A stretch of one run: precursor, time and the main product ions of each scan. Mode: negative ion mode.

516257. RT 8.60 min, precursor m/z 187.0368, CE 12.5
115.0168 999
187.0360 262
145.0275 65
158.1957 61
116.0179 57
114.0211 52
168.8547 45
102.0526 38
144.0395 31

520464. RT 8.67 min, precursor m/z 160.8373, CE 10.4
160.8387 999
120.0144 217
119.0290 115
118.0246 80
139.0724 70

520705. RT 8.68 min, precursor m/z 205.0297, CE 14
111.0041 999
143.0307 139
131.9755 83
130.9738 75
112.0097 71
132.9925 66
127.8648 60
100.0389 45
173.0047 43
129.0085 40
119.0096 40

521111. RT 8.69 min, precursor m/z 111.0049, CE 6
111.0058 999
111.0383 397

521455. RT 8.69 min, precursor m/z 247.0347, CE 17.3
175.0398 999
228.9582 920
156.9222 821
229.9882 522
206.8850 446
162.0121 440
210.9662 411
155.9041 405
162.9157 376
205.1503 352
151.0364 328
161.8988 205
157.9936 181
150.9530 157

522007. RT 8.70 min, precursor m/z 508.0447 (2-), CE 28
840.1323 999
841.1328 619
420.0621 407
420.5704 254
842.1454 241
511.2797 215
406.0707 212
841.0579 153
421.0529 141
811.1355 127
407.0756 120
355.8650 103
813.1417 100
839.1099 93

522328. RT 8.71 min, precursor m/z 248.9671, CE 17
248.9654 999
101.0018 59
169.8520 50
163.0367 43
178.9797 36
210.9511 27
217.9714 27
154.9404 26
162.8313 21
143.1173 20
119.0069 15
163.8593 15
183.9990 14
236.9850 13

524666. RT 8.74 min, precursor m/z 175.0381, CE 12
175.0367 999
119.0134 276
101.0017 254
136.9172 115
102.0054 104
139.9278 104
134.9722 98
145.0268 97
132.9896 93
120.0127 89
116.9828 63
103.0220 61
100.9815 51
112.9910 43

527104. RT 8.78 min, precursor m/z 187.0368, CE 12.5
115.0168 999
187.0365 730
136.9333 33
116.0242 31

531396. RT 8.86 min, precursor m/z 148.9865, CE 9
130.9768 999
148.9861 823
109.0368 235
132.9821 233
105.0277 226
131.9713 144
133.9632 133
108.0211 122
100.9199 116
116.9188 115
118.8957 90
132.9576 76
142.9725 54

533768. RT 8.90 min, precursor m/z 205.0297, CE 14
111.0039 999
130.9762 162
134.9879 131
148.9865 97
112.0091 79
111.9931 77
160.9881 62
131.9713 60
132.9933 52
100.0534 49
143.0257 49
157.0240 45
166.0476 43
116.0062 42

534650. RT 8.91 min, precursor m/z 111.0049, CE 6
111.0001 999

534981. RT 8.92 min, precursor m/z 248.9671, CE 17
248.9665 999
127.8675 47
146.0103 46
161.9041 41
177.8573 36
180.0138 34
143.0590 26
232.9760 25
163.9268 25
161.8597 21
106.9994 17
151.9939 16
137.9189 15
208.9419 14

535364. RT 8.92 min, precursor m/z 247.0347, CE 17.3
178.9782 999
157.0730 734
154.9419 673
208.9522 568
175.0415 469
150.9785 462
230.9556 410
190.0147 407
159.8944 369
150.9529 355
125.8582 316
148.9746 316
162.0148 247
115.0214 246

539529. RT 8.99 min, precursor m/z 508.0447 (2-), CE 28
840.1345 999
841.1402 689
420.5670 339
420.0681 331
842.1426 202
511.2815 174
420.0249 158
511.2588 135
843.1379 130
811.1321 117
840.0306 113
796.1395 107
364.2464 107
407.0760 103

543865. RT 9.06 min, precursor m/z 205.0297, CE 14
111.0056 999
134.9886 114
114.9767 62
148.9534 42
148.9842 35
100.0433 33

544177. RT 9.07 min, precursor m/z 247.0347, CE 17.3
208.9533 999
138.9123 573
158.0419 539
178.8327 521
119.8858 509
202.8924 473
175.0371 445
113.0063 393
150.9829 282
156.9355 276
178.9681 229
160.0001 205
112.0091 183
230.9064 178

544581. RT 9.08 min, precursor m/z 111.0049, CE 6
110.9035 999
111.0053 574

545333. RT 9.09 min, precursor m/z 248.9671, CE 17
248.9663 999
178.8557 44
178.9739 43
208.9475 37
179.0191 35
175.0350 32
154.0144 31
188.9796 27
230.9614 18
148.0473 18
179.8307 17
206.1138 15
119.0138 14
228.9280 13

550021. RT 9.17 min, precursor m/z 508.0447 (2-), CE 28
840.1299 999
841.1348 746
420.0676 410
420.5669 221
406.0651 178
842.1359 153
840.0137 137
407.0787 114
355.0696 102
796.1425 99
840.9985 95
842.0950 86
812.1408 84
814.1103 77

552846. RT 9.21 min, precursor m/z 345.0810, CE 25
119.0119 999
345.0798 484
245.0898 347
253.0306 291
121.0242 276
118.0264 216
239.0379 199
254.0347 198
248.9651 184
132.9895 169
212.0655 148
238.0367 144
166.0910 137
166.0416 136

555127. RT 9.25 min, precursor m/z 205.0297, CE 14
111.0044 999
143.0289 179
112.0065 136
151.0177 84
166.0552 39
145.0362 37

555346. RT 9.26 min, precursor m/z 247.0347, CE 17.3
111.0053 999
199.9896 758
215.9762 648
175.0304 639
136.9290 479
175.0167 437
210.9488 421
226.9652 357
176.0394 325
177.0302 290
187.0594 268
168.0307 240
143.8928 206

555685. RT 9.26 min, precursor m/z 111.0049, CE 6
111.0041 999
111.1264 137

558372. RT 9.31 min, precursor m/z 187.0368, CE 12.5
115.0169 999
187.0363 219
129.0165 171
145.0277 100
113.9929 73
154.9101 59
168.8566 52
136.9331 46
116.0653 37

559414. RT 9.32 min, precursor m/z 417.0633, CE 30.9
329.0854 999
330.0887 242
119.0128 213
107.0340 118
146.0198 92
118.0132 82
148.9862 73
210.0430 62
114.0173 61
209.0417 59
288.0778 51
137.0189 49
209.0641 47
115.0136 41

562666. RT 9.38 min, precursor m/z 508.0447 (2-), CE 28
840.1343 999
841.1384 688
254.9754 480
420.0602 266
420.5653 254
842.1335 174
811.1331 142
118.0273 115
492.7850 100
421.0677 99
842.0837 99
459.0672 98
812.1370 97
490.7882 88

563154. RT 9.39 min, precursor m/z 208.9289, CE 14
136.9334 999
154.9421 859
192.9555 206
156.9376 202
174.9494 176
175.0370 136
172.9297 104
141.9989 95
138.9411 88
193.9516 86
155.9359 78
196.9013 74
109.0367 69
113.9827 66

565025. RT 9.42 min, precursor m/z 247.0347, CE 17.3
119.0480 999
216.8941 943
229.9243 888
230.9238 739
228.9115 370
216.0591 333
196.8891 265
211.8980 256
154.9406 211
130.0550 163
164.0288 130

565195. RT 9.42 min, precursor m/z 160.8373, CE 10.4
160.8373 999
145.8816 68
118.0207 31

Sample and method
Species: Homo sapiens
Mass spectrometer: Agilent 6550 QTOF
Preparation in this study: Chloroform-methanol (2:1) extraction split into aqueous and organic fractions, reconstituted in methanol-water with reserpine internal standard; HILIC and RPLC on Agilent 6550 Q-TOF, positive and negative ionization.
Material: follicular fluid
Method: HILIC negative mode
Run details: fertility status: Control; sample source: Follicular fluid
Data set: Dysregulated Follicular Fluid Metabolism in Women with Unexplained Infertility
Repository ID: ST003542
